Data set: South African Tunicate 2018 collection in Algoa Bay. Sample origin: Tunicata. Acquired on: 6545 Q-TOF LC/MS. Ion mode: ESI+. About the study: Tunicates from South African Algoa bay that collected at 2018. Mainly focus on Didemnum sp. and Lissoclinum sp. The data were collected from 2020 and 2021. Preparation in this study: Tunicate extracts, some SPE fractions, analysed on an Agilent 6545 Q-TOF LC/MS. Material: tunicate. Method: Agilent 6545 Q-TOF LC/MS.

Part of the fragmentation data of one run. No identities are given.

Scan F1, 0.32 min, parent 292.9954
strong (>30%): 154.978 172.988 214.981 232.992
weak (<5%): 101.003 136.967 139.954 157.965 196.004 218.983 256.008 278.987

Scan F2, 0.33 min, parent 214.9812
strong (>30%): 154.978 172.988
medium (5-30%): 101.003 137.046 214.981
weak (<5%): 90.055 116.071 136.967 139.954 157.965 177.994 196.004

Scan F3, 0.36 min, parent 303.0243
strong (>30%): 165.007 225.010
medium (5-30%): 137.012 146.996 183.017
weak (<5%): 80.948 84.081 104.059 110.071 155.022 186.122 188.022 218.983 219.985 243.021 264.743 279.989 301.037

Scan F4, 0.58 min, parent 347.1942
strong (>30%): 140.068 230.115
medium (5-30%): 143.047 347.194
weak (<5%): 80.948 156.078 171.103

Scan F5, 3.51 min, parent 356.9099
strong (>30%): 90.977 220.935 288.922
weak (<5%): 157.123 158.964 193.198 222.780 226.199

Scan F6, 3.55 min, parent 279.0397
strong (>30%): 80.948 279.040
medium (5-30%): 90.977 107.967
weak (<5%): 115.851

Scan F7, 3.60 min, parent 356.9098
strong (>30%): 90.977 220.935 288.922
weak (<5%): 92.865 158.964 239.231 305.958

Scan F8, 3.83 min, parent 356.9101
strong (>30%): 90.977 220.935
medium (5-30%): 158.964 288.922
weak (<5%): 124.840 152.935 242.974 254.057

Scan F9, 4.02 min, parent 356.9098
strong (>30%): 90.977 220.935 288.922
weak (<5%): 158.964

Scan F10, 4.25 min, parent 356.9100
strong (>30%): 90.977 220.934 288.922
weak (<5%): 76.917 92.899 154.962 158.964 297.149 307.711

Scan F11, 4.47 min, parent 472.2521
strong (>30%): 119.086
medium (5-30%): 184.073 441.207
weak (<5%): 86.096 91.054 107.086 120.089 125.000 127.032 135.080 202.064 251.283 258.955

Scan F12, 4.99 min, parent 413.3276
strong (>30%): 184.073 354.279
medium (5-30%): 86.097 90.976 98.060 133.065 241.195 344.270 413.325
weak (<5%): 173.133 252.727 278.240 367.043

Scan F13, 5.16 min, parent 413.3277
strong (>30%): 184.073 354.279
medium (5-30%): 98.060 192.137 241.196 344.270 354.321 411.449 413.326
weak (<5%): 85.029 86.096 125.001 381.919 388.829

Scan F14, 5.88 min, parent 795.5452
strong (>30%): 795.544
medium (5-30%): 184.073 612.460
weak (<5%): 86.097 89.045 185.077 216.960 315.194 494.880 736.455

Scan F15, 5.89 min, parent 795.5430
strong (>30%): 795.544
medium (5-30%): 184.074 612.461
weak (<5%): 86.096 281.819 315.194 475.721 736.456

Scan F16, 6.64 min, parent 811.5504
strong (>30%): 628.491 752.484
medium (5-30%): 86.096 184.073
weak (<5%): 87.044 97.076 99.873 114.102 146.981 241.197 278.156 468.687 610.484 660.729

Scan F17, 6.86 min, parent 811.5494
strong (>30%): 628.491 752.483
medium (5-30%): 86.097 184.073 811.553
weak (<5%): 97.076 114.103 146.981 793.646

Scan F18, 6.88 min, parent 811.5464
strong (>30%): 628.491
medium (5-30%): 86.097 184.073 752.483 811.543
weak (<5%): 81.070 114.103 115.086 131.941 146.982 234.773 334.038 793.643

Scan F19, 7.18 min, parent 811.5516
strong (>30%): 628.491
medium (5-30%): 86.097 752.483
weak (<5%): 114.103 146.982 184.074

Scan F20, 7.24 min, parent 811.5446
strong (>30%): 628.491 752.482
medium (5-30%): 86.097 184.074
weak (<5%): 114.102 146.982 516.081 554.710 574.482 752.342 775.636 811.536

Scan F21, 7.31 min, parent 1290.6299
strong (>30%): 525.180 581.242 637.305
medium (5-30%): 147.117 337.024 393.086 469.117
weak (<5%): 83.049 239.047 295.110 413.054 582.246 638.306

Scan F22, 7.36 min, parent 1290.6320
strong (>30%): 581.243 637.305
medium (5-30%): 337.023 393.086 469.117 525.180
weak (<5%): 147.117 224.740 224.763 239.046 413.056 424.956 625.573 1002.087 1067.840

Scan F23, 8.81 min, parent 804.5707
strong (>30%): 184.073
medium (5-30%): 86.096 621.487 804.571
weak (<5%): 104.107 125.000 146.982 538.767 542.091 745.485

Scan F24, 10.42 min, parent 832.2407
strong (>30%): 91.057 167.056 239.095 285.010 299.061 355.070 359.029
medium (5-30%): 149.045 221.085 225.042 281.051 283.031 303.021 344.976 373.080 415.036 429.088 516.981

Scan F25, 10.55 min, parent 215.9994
strong (>30%): 87.977 173.989

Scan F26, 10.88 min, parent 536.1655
strong (>30%): 299.062
medium (5-30%): 91.057 149.045 167.056 239.095 281.050 344.976 359.027 415.036 503.108
weak (<5%): 221.085 223.064 225.043 227.023 283.030 326.962 399.003 405.751

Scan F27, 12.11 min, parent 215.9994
strong (>30%): 87.977 173.989

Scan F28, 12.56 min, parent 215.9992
strong (>30%): 87.977 173.989
weak (<5%): 87.105

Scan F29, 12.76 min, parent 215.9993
strong (>30%): 87.977 173.989

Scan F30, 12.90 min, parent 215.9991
strong (>30%): 87.977 173.989
weak (<5%): 118.154

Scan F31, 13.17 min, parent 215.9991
strong (>30%): 87.977 173.988

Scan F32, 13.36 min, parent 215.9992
strong (>30%): 87.977 173.989
weak (<5%): 133.129

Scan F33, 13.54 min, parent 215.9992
strong (>30%): 87.977 173.989
weak (<5%): 96.904 190.902 198.225

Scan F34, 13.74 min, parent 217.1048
strong (>30%): 217.104
medium (5-30%): 80.948 90.977
weak (<5%): 77.934 107.975 133.930 135.066 135.092 149.082 151.940 152.939 167.172 175.097 176.093 176.118 200.081 200.118
